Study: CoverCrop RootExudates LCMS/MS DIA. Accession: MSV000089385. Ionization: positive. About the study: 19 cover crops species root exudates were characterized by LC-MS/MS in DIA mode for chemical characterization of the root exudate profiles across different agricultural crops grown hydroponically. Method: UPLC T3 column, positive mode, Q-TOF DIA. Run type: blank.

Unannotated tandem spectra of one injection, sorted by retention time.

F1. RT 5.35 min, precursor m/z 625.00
mz,intensity
84.9601,999
201.0472,722
279.0942,640
331.2102,482
472.2560,424
505.2629,375
97.9692,260
472.7595,189
301.0754,179
387.1998,153
329.1942,143
397.1852,135
100.0765,131
280.0973,127
475.3228,127
98.9629,112
349.1985,112
91.0551,111
140.0693,106
229.1411,97
96.9614,93
506.2640,78
202.0501,73
475.8252,72
351.2143,70
473.2651,68
124.0864,63
293.1727,62
141.9598,60
332.2134,59
133.0864,58
221.1151,56
116.9762,53
476.3123,53
110.0085,52
475.3399,50

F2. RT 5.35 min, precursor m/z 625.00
mz,intensity
84.9599,999
279.0932,629
201.0462,575
505.2625,533
387.1983,501
331.2093,430
472.2556,286
97.9691,241
301.0770,214
475.3246,175
397.1845,166
349.1974,129
96.9616,110
98.9619,110
472.7574,108
140.0686,105
388.2032,102
91.0545,101
280.0958,100
100.0761,99
329.1933,93
475.8290,93
229.1419,87
506.2699,80
351.2138,69
449.2781,66
201.1151,62
473.2634,60
347.1818,59
479.2451,58
116.9751,54
118.0857,52
110.0106,50
141.9598,49
293.1741,49
221.1140,49

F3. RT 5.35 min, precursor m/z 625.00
mz,intensity
387.1995,999
84.9600,713
505.2624,488
201.0474,436
279.0938,425
331.2095,230
388.2024,167
97.9694,165
397.1836,147
472.2562,145
301.0762,129
475.3251,123
506.2651,95
349.1960,88
329.1952,79
100.0764,77
96.9615,77
229.1424,72
98.9615,70
140.0697,69
91.0550,63
591.2988,61
280.0956,61
475.8264,61
517.2569,50
201.1136,44
472.7561,44
351.2156,42
77.0382,41
235.1300,41
110.0087,40
449.2769,37
116.9754,35
459.1870,35
479.2431,35
125.9877,34

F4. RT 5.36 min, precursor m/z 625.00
mz,intensity
387.1993,999
84.9602,385
505.2620,271
279.0940,246
201.0476,224
388.2026,153
331.2094,112
97.9692,99
397.1837,95
301.0759,72
506.2673,69
475.3239,52
100.0765,47
96.9621,46
215.1279,45
98.9621,44
280.0986,40
349.1986,40
140.0684,39
472.2570,36
517.2630,36
591.2996,33
329.1935,33
91.0546,32
229.1435,31
475.8270,30
389.2061,28
202.0512,28
459.1848,25
116.9756,25
235.1308,24
201.1122,23
479.2454,22
472.7594,21

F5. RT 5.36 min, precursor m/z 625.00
mz,intensity
387.1990,999
84.9599,238
388.2017,162
505.2635,145
201.0466,122
279.0934,119
397.1841,74
215.1283,55
331.2095,55
97.9689,52
301.0754,46
349.1982,35
506.2674,29
389.2040,29
475.3228,24
100.0754,22
96.9608,21
140.0697,20

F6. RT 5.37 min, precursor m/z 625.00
mz,intensity
387.1989,999
388.2023,180
84.9600,168
201.0466,91
279.0936,90
505.2619,73
397.1850,59
215.1279,51
97.9697,36
331.2093,33
389.2047,31
301.0760,25
349.1994,21

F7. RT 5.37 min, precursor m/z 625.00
mz,intensity
387.1994,999
388.2030,173
84.9603,134
201.0471,62
279.0933,62
215.1282,50
397.1833,40
505.2647,36
97.9687,30
389.2035,25

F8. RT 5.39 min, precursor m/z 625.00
mz,intensity
387.1992,999
388.2028,174
84.9600,128
279.0946,80
201.0470,69
215.1288,58
97.9691,29
389.2043,24

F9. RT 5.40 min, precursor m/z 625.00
mz,intensity
387.1992,999
84.9598,196
388.2029,176
279.0941,119
201.0473,99
97.9692,56
215.1286,50
301.0758,31
349.1986,26
389.2062,24
547.2752,22
96.9613,21

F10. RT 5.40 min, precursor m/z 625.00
mz,intensity
387.1989,999
84.9598,363
279.0947,229
201.0468,204
388.2023,163
97.9687,80
301.0760,65
215.1279,49
96.9619,46
349.1995,45
140.0685,41
280.0974,40
98.9615,38
403.2316,32
91.0541,30
116.9777,29
229.1416,27
100.0751,26
207.0991,24
235.1315,22
110.0102,21

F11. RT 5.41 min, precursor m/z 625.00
mz,intensity
387.1995,999
84.9602,848
279.0936,484
201.0472,424
97.9695,192
388.2044,177
301.0764,156
403.2307,133
349.1960,102
96.9621,87
98.9614,80
100.0756,79
91.0542,79
140.0697,79
494.2682,72
351.2147,67
116.9763,65
202.0509,64
285.1667,64
280.1022,61
229.1411,57
125.9856,53
265.1436,53
77.0397,51
293.1738,49
211.0657,48
124.0873,48
225.0799,44
413.1787,43
141.9581,42
107.0487,39
215.1263,38
280.0889,36
291.1581,35
207.0996,35
72.9368,34

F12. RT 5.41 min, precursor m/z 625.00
mz,intensity
84.9603,999
387.1992,519
201.0469,501
279.0946,497
97.9693,244
403.2321,204
301.0757,194
494.2689,151
349.1980,132
285.1671,125
96.9618,116
91.0546,104
140.0680,104
229.1404,87
98.9610,87
494.7704,80
100.0759,79
280.0991,76
351.2162,65
116.9772,62
207.0981,59
388.1984,57
221.1144,55
124.0877,52
235.1336,51
202.0506,50
125.9866,50
110.0096,47
193.0844,44
141.9598,44
72.9380,44
79.0534,44
404.2371,43
279.1615,43
347.1845,42
209.0809,42

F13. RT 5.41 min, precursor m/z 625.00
mz,intensity
84.9601,999
279.0940,602
201.0467,467
403.2318,277
387.1998,258
494.2698,221
97.9693,217
301.0767,183
349.1990,145
96.9609,129
91.0549,119
285.1657,116
229.1416,107
100.0766,98
494.7690,90
140.0684,89
98.9606,88
280.0960,82
116.9762,73
351.2170,72
110.0086,69
473.2372,63
211.0660,61
77.0391,59
95.0863,59
207.1020,58
141.9586,55
293.1738,54
347.1869,54
404.2369,47
100.9570,47
202.0486,46
251.1286,46
118.0857,45
367.2129,45
135.0437,44

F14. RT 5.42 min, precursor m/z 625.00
mz,intensity
84.9602,999
279.0935,577
201.0466,514
403.2313,279
97.9692,274
494.2689,271
301.0764,173
349.2007,134
285.1682,127
96.9625,114
494.7692,113
280.0983,108
98.9619,104
100.0760,103
91.0550,102
387.1998,97
140.0681,94
116.9775,84
202.0497,75
229.1417,74
124.0896,60
351.2113,59
473.2403,59
293.1732,57
110.0092,56
235.1288,55
77.0391,51
221.1153,47
417.2078,47
369.1909,46
79.0558,45
193.0838,45
249.1472,44
118.0849,44
207.0995,44
137.0587,43

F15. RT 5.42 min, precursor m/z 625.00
mz,intensity
84.9602,999
201.0466,561
279.0942,548
494.2707,405
97.9689,229
403.2300,223
301.0764,181
494.7711,171
140.0679,122
98.9617,113
100.0765,109
349.1982,108
285.1686,102
280.0960,101
96.9609,93
229.1429,92
91.0541,76
417.2117,67
404.2388,56
351.2152,52
100.9579,51
347.1862,51
116.9742,49
221.1155,49
105.0700,47
207.0978,47
121.0654,46
141.9592,46
249.1475,45
124.0882,44
110.0080,43
265.1409,43
277.1447,43
118.0859,42
369.1856,41
291.1584,41

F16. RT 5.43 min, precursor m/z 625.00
mz,intensity
84.9599,999
279.0934,575
494.2687,555
201.0469,519
97.9691,262
494.7707,233
301.0754,172
96.9614,128
100.0767,121
98.9633,120
140.0698,98
280.0970,98
495.2737,95
349.1979,90
229.1411,87
403.2353,76
116.9768,72
351.2137,71
124.0868,68
91.0539,67
277.1429,67
211.0613,67
107.0521,62
110.0109,61
207.1027,59
293.1742,56
202.0499,55
105.0701,54
221.1148,52
193.0838,52
251.1638,51
365.1919,51
331.1375,44
121.0620,43
285.1691,41
331.2111,40

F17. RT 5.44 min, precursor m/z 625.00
mz,intensity
84.9603,999
279.0941,516
201.0468,480
494.2686,371
97.9687,209
301.0772,200
494.7705,137
96.9624,113
349.1978,111
140.0687,100
98.9624,100
91.0555,87
229.1411,85
280.1006,82
100.0760,74
351.2139,70
116.9753,64
77.0400,61
207.0991,57
495.2719,56
124.0867,54
141.9593,51
202.0495,51
118.0869,51
133.0856,49
501.2598,47
235.1302,45
135.0445,45
331.2080,44
193.0822,44
125.9863,43
117.0711,43
365.1911,42
115.0556,42
265.1412,41
121.0634,41

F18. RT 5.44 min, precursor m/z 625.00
mz,intensity
84.9600,999
279.0944,599
201.0464,529
494.2697,301
97.9693,247
301.0760,173
494.7715,150
96.9615,115
349.1997,106
229.1420,95
140.0685,93
98.9615,93
91.0541,91
100.0754,81
116.9776,76
280.0963,74
124.0865,68
211.0660,62
347.1847,59
351.2134,58
235.1310,53
141.9597,50
501.2543,49
293.1750,49
221.1147,49
495.2726,49
279.1545,49
110.0092,48
79.0547,47
125.9863,46
277.1422,46
133.0870,45
202.0482,45
105.0709,44
335.2191,42
365.1934,42

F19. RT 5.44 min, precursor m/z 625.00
mz,intensity
84.9602,999
201.0468,613
279.0939,610
97.9693,245
494.2702,215
301.0762,206
140.0697,150
349.1989,130
96.9615,126
229.1432,116
98.9620,114
280.0993,106
100.0756,102
91.0545,98
211.0639,89
494.7664,64
207.1004,60
116.9772,54
293.1732,54
501.2592,53
221.1143,52
77.0404,50
110.0092,50
277.1417,49
331.2092,49
105.0691,49
133.0859,48
118.0869,48
235.1319,48
351.2132,45
124.0861,45
202.0494,44
125.9870,42
141.9572,41
249.1471,41
335.2202,41

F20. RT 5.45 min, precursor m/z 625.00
mz,intensity
84.9602,999
279.0942,590
201.0468,503
97.9689,255
301.0764,210
349.1972,134
494.2681,120
280.0986,115
229.1419,110
211.0653,110
96.9620,103
98.9613,100
140.0695,99
100.0762,96
91.0560,92
277.1417,66
124.0872,65
116.9766,64
347.1849,63
351.2133,55
279.1578,54
293.1747,54
125.9879,53
494.7723,50
77.0380,48
137.0591,48
193.0847,47
225.0811,45
179.0696,45
217.0846,45
221.1193,45
110.0086,43
251.1611,42
291.1573,41
107.0484,40
365.1927,40

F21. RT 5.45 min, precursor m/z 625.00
mz,intensity
84.9601,999
279.0949,625
201.0472,550
97.9695,268
301.0765,184
96.9616,139
140.0694,126
280.0980,120
349.2001,112
98.9621,89
91.0541,86
229.1398,80
211.0647,74
116.9760,67
221.1153,64
100.0748,63
494.2706,61
207.1003,59
124.0875,59
202.0492,58
351.2160,58
235.1310,55
141.9607,54
251.1610,51
277.1398,49
242.1161,49
77.0398,48
293.1714,46
125.9871,44
347.1800,44
265.1418,43
110.0084,43
279.1580,42
302.0821,41
611.3594,41
249.1467,40

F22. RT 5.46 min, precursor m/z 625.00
mz,intensity
84.9601,999
201.0467,541
279.0939,523
97.9694,233
301.0756,191
98.9623,136
100.0765,123
96.9622,111
280.0973,106
91.0541,105
349.1983,100
229.1416,94
140.0677,93
202.0523,67
124.0880,66
351.2149,66
79.0552,65
211.0616,61
116.9746,60
291.1579,58
110.0084,56
151.0735,55
107.0498,52
347.1863,51
125.9875,51
132.0800,50
242.1157,50
365.1938,49
461.2374,49
225.0804,48
239.0928,47
141.9597,46
217.0839,46
93.0701,46
321.1686,45
95.0855,45

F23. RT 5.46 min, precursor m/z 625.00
mz,intensity
84.9597,999
279.0935,581
201.0470,571
97.9690,275
301.0752,201
98.9621,125
100.0769,122
349.1982,106
140.0698,104
96.9614,104
280.0993,100
91.0554,87
347.1850,80
211.0623,74
351.2140,71
207.1013,71
229.1413,70
461.2357,68
124.0879,68
596.4073,61
116.9771,61
265.1435,59
242.1173,58
549.2899,57
235.1311,55
202.0504,54
110.0088,54
77.0389,52
221.1140,51
277.1446,50
105.0702,48
293.1747,47
596.9062,47
225.0820,47
137.0590,47
398.2187,47

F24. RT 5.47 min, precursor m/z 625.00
mz,intensity
84.9599,999
279.0940,581
201.0472,534
97.9691,221
301.0759,179
96.9619,121
140.0692,118
349.1985,110
91.0551,99
280.0999,95
100.0771,94
98.9610,93
229.1429,90
211.0646,88
461.2353,86
242.1156,74
124.0870,69
549.2900,66
116.9760,65
202.0506,63
110.0103,61
351.2108,58
596.3998,56
77.0395,53
375.2371,49
105.0709,47
207.0997,47
265.1460,46
398.2164,45
151.0743,45
209.0815,44
132.0803,43
72.9396,43
235.1307,43
120.0439,43
347.1902,42

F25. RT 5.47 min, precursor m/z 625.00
mz,intensity
84.9600,999
201.0469,631
279.0941,610
97.9690,241
301.0761,205
349.1987,134
98.9634,127
461.2360,126
140.0686,118
96.9617,108
280.0981,102
549.2921,102
91.0547,95
100.0768,93
229.1402,85
242.1164,80
211.0624,76
120.0448,75
596.4078,73
347.1800,71
351.2146,70
202.0498,67
107.0504,61
125.9860,60
124.0867,59
221.1146,55
235.1333,54
596.9094,53
110.0086,52
141.9591,51
115.0550,51
375.2352,50
116.9768,50
79.0544,48
95.0861,48
72.9377,47

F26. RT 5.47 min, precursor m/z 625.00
mz,intensity
84.9600,999
279.0938,623
201.0470,597
97.9694,263
301.0756,222
461.2379,182
349.1995,153
549.2891,135
91.0553,120
96.9620,116
98.9624,114
120.0451,111
100.0764,110
140.0687,101
280.0973,89
229.1421,85
347.1830,80
116.9765,74
221.1158,67
235.1311,66
351.2130,62
207.1002,62
242.1156,61
550.2938,59
202.0495,58
211.0622,58
110.0096,56
125.9854,56
596.9062,56
596.4038,54
124.0882,54
77.0387,53
279.1570,51
132.0808,50
493.2995,50
375.2348,50

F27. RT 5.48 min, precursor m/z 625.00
mz,intensity
84.9603,999
201.0476,541
279.0940,497
97.9695,252
461.2363,218
549.2897,189
301.0760,183
349.1996,132
91.0557,124
100.0763,118
140.0694,118
98.9621,114
280.1006,109
96.9611,96
120.0462,93
229.1412,88
116.9772,82
347.1835,76
252.1591,70
351.2180,70
202.0501,69
211.0636,66
125.9876,61
375.2343,60
596.4047,59
141.9598,57
118.0868,56
263.1288,55
221.1160,55
596.9066,54
77.0380,54
105.0724,54
110.0083,53
235.1331,51
124.0874,50
107.0519,50

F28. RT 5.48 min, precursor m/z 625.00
mz,intensity
84.9602,999
201.0467,517
279.0937,504
97.9695,247
549.2886,243
349.1988,165
461.2371,165
301.0765,156
98.9632,149
96.9608,133
280.0965,112
120.0441,105
140.0684,102
347.1808,96
229.1424,96
91.0550,93
100.0759,88
375.2354,85
351.2169,81
107.0494,70
202.0515,69
235.1299,64
221.1149,63
550.2897,59
125.9878,59
116.9756,56
279.1590,55
596.4085,54
77.0390,54
100.9578,52
211.0652,52
124.0871,49
179.1065,49
93.0699,48
141.9585,48
121.1018,48

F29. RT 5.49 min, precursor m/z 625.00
mz,intensity
84.9601,999
201.0471,569
279.0935,544
97.9687,238
549.2894,232
301.0764,174
120.0442,143
349.1970,125
96.9625,122
461.2361,116
140.0692,111
91.0555,103
100.0759,102
98.9628,100
229.1403,94
280.0982,92
347.1813,75
202.0509,71
116.9778,70
375.2340,68
105.0703,65
93.0698,64
211.0637,64
72.9380,60
516.2877,58
493.2968,54
249.1490,52
100.9578,52
279.1585,52
351.2132,51
125.9875,50
305.1690,49
121.0503,49
207.0978,49
110.0094,48
124.0865,48

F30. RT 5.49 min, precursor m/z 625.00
mz,intensity
84.9599,999
201.0470,487
279.0930,468
97.9694,261
549.2893,175
301.0756,173
120.0446,124
100.0759,120
96.9626,108
347.1828,104
349.1972,102
461.2366,93
516.2820,92
116.9758,89
140.0686,87
229.1418,87
375.2363,76
280.0964,76
98.9598,70
351.2144,57
124.0862,55
91.0541,54
202.0503,52
93.0706,51
322.2834,50
77.0392,49
263.1281,47
291.1585,46
249.1470,45
211.0632,44
561.2861,44
98.9678,44
207.1001,43
221.1155,43
141.9591,43
235.1321,42

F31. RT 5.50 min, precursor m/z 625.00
mz,intensity
84.9600,999
201.0466,569
279.0942,530
97.9693,281
301.0765,176
98.9626,141
549.2918,137
516.2823,136
349.1979,134
100.0765,112
96.9622,109
120.0452,107
140.0689,92
91.0549,92
280.0953,88
347.1839,83
375.2340,78
279.1578,69
249.1453,63
77.0391,59
493.3006,56
277.1433,55
322.2854,54
207.0994,52
516.7838,52
221.1173,51
229.1388,51
225.0797,51
124.0860,49
193.0859,48
302.0829,48
141.9578,47
116.9756,45
461.2448,45
211.0639,45
561.2891,44

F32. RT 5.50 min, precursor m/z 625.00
mz,intensity
84.9602,999
279.0939,543
201.0470,506
97.9692,262
516.2831,207
301.0753,141
349.1979,127
120.0457,115
96.9626,111
516.7852,108
347.1843,104
229.1424,98
100.0759,97
98.9616,93
91.0544,93
140.0701,92
280.0977,86
549.2870,80
375.2359,70
121.0520,67
351.2150,63
116.9775,62
141.9574,59
493.2991,58
322.2855,56
124.0877,55
207.1010,53
202.0496,52
305.1671,51
291.1559,50
279.1588,50
110.0094,49
137.0574,48
179.0694,47
77.0382,47
100.9570,46

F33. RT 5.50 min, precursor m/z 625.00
mz,intensity
84.9600,999
279.0938,547
201.0471,525
97.9691,239
516.2817,234
301.0748,160
349.1988,138
516.7854,130
96.9614,113
98.9620,100
280.0988,97
140.0685,95
229.1421,91
347.1834,84
120.0446,82
431.2293,82
91.0554,74
375.2352,67
493.3014,64
116.9765,63
100.0746,62
591.2998,59
141.9600,57
202.0511,56
249.1472,55
351.2126,53
100.0814,53
441.2125,49
235.1313,48
100.9580,44
207.0987,42
124.0850,42
121.0523,42
211.0647,41
121.0655,41
322.2841,41

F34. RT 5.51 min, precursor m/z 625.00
mz,intensity
84.9600,999
279.0933,562
201.0467,491
516.2823,359
431.2248,338
97.9693,233
301.0769,190
516.7846,168
349.1983,130
96.9618,118
347.1859,118
441.2115,118
100.0764,111
98.9627,110
140.0684,110
375.2354,85
229.1413,82
91.0542,79
280.0956,77
322.2867,72
591.2974,64
563.3780,64
124.0870,62
116.9767,60
118.0871,58
107.0521,57
77.0385,53
432.2286,53
141.9605,52
235.1295,52
202.0501,51
493.3015,51
125.9871,49
351.2139,48
277.1419,47
221.1158,47

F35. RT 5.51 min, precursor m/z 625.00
mz,intensity
431.2257,999
84.9601,971
279.0938,637
201.0464,539
516.2830,493
97.9689,267
516.7836,217
441.2097,192
301.0764,190
432.2289,189
349.1981,168
100.0764,116
140.0694,112
98.9624,110
96.9616,102
347.1834,102
280.0971,93
229.1415,91
91.0548,83
215.1299,80
517.2834,74
563.3798,72
116.9760,70
202.0492,67
221.1172,66
591.2995,65
375.2342,64
493.2982,60
110.0089,59
277.1412,57
141.9595,55
100.9583,54
279.1562,51
77.0402,51
125.9863,50
351.2167,50

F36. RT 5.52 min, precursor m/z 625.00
mz,intensity
431.2254,999
84.9598,414
516.2829,229
279.0939,225
201.0471,218
432.2292,201
516.7849,107
441.2094,103
97.9694,101
301.0751,65
215.1290,63
98.9622,54
96.9619,52
349.1995,51
100.0763,51
140.0693,47
563.3779,46
517.2798,44
347.1821,41
280.0984,40
91.0547,32
229.1403,31
124.0881,27
110.0099,26
141.9591,26
591.3005,25
235.1316,25
433.2280,24
77.0388,24
125.9877,24
442.2108,23
351.2108,23
202.0489,22
279.1566,21
277.1405,21
293.1715,20

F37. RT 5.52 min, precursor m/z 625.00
mz,intensity
431.2253,999
84.9602,251
432.2282,194
201.0473,156
279.0939,145
516.2819,113
441.2096,88
215.1287,73
97.9690,67
516.7866,52
301.0761,43
349.1986,33
433.2310,30
347.1834,29
280.0987,29
98.9623,28
91.0555,25
140.0692,23
229.1414,23
100.0754,22
96.9605,21

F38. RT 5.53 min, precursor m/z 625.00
mz,intensity
431.2255,999
432.2291,201
84.9603,170
279.0940,86
215.1287,76
201.0468,75
441.2106,65
516.2816,51
97.9695,42
433.2323,35
516.7840,25
301.0757,23
349.1982,21
98.9634,21

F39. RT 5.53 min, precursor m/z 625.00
mz,intensity
431.2250,999
432.2285,192
84.9599,109
279.0937,73
441.2105,66
201.0471,66
215.1277,59
433.2318,31
97.9687,27
301.0753,21

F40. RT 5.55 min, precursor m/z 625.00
mz,intensity
431.2256,999
432.2292,197
84.9599,113
441.2100,63
279.0941,62
215.1282,61
201.0471,61
433.2321,28
97.9692,27
464.3107,26
301.0757,23
